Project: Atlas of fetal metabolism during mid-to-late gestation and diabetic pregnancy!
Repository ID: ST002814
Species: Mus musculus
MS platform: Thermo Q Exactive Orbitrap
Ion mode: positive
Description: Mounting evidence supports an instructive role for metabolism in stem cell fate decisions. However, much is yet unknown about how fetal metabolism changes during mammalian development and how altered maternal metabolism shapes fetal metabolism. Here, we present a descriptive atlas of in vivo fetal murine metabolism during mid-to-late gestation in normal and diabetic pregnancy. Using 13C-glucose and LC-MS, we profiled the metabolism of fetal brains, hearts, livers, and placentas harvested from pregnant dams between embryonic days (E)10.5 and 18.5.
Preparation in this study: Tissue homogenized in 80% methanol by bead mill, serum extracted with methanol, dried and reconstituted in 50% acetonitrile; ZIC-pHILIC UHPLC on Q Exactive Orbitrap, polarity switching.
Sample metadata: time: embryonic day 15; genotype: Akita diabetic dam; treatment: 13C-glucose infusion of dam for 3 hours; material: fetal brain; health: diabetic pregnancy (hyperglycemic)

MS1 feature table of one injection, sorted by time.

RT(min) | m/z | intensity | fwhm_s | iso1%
12.92 | 144.1377 | 8.2e3 | 364 | -
12.92 | 198.0963 | 7.8e3 | 128 | -
12.92 | 205.0034 | 7.0e3 | 72 | -
12.92 | 315.1478 | 6.8e3 | 24 | -
12.92 | 104.0822 | 6.7e3 | 20 | -
12.97 | 158.0917 | 1.4e5 | 33 | 6
12.97 | 70.0649 | 4.3e4 | 27 | -
12.97 | 130.0970 | 2.3e4 | 33 | -
12.97 | 212.0134 | 2.3e4 | 61 | -
12.97 | 621.3160 | 1.7e4 | 37 | -
12.97 | 179.0897 | 1.4e4 | 23 | -
12.97 | 368.1939 | 1.2e4 | 17 | -
12.97 | 157.1077 | 1.1e4 | 30 | -
12.97 | 166.0856 | 1.1e4 | 257 | -
12.97 | 169.0852 | 9.3e3 | 82 | -
12.97 | 195.0642 | 9.2e3 | 351 | -
12.97 | 188.0911 | 9.0e3 | 257 | -
12.97 | 136.0751 | 8.4e3 | 354 | -
12.97 | 523.9949 | 8.4e3 | 20 | -
12.97 | 118.0999 | 8.2e3 | 343 | -
12.97 | 184.1326 | 7.6e3 | 320 | -
12.97 | 249.1950 | 7.5e3 | 17 | -
12.97 | 331.0004 | 7.0e3 | 48 | -
12.97 | 536.1621 | 6.6e3 | 37 | -
12.97 | 190.9567 | 6.2e3 | 37 | -
13.03 | 219.0817 | 1.3e5 | 24 | 7
13.03 | 137.0703 | 1.1e5 | 13 | -
13.03 | 175.1284 | 7.3e4 | 30 | -
13.03 | 238.1136 | 6.8e4 | 27 | 14
13.03 | 175.1498 | 6.3e4 | 20 | -
13.03 | 349.2285 | 5.5e4 | 20 | -
13.03 | 219.1075 | 4.9e4 | 27 | -
13.03 | 237.0798 | 4.5e4 | 27 | -
13.03 | 175.0848 | 4.1e4 | 23 | -
13.03 | 175.1000 | 3.9e4 | 30 | -
13.03 | 295.0761 | 3.4e4 | 24 | -
13.03 | 254.0910 | 3.1e4 | 27 | -
13.03 | 371.2102 | 3.0e4 | 17 | -
13.03 | 317.0578 | 2.3e4 | 20 | -
13.03 | 174.9326 | 2.3e4 | 20 | -
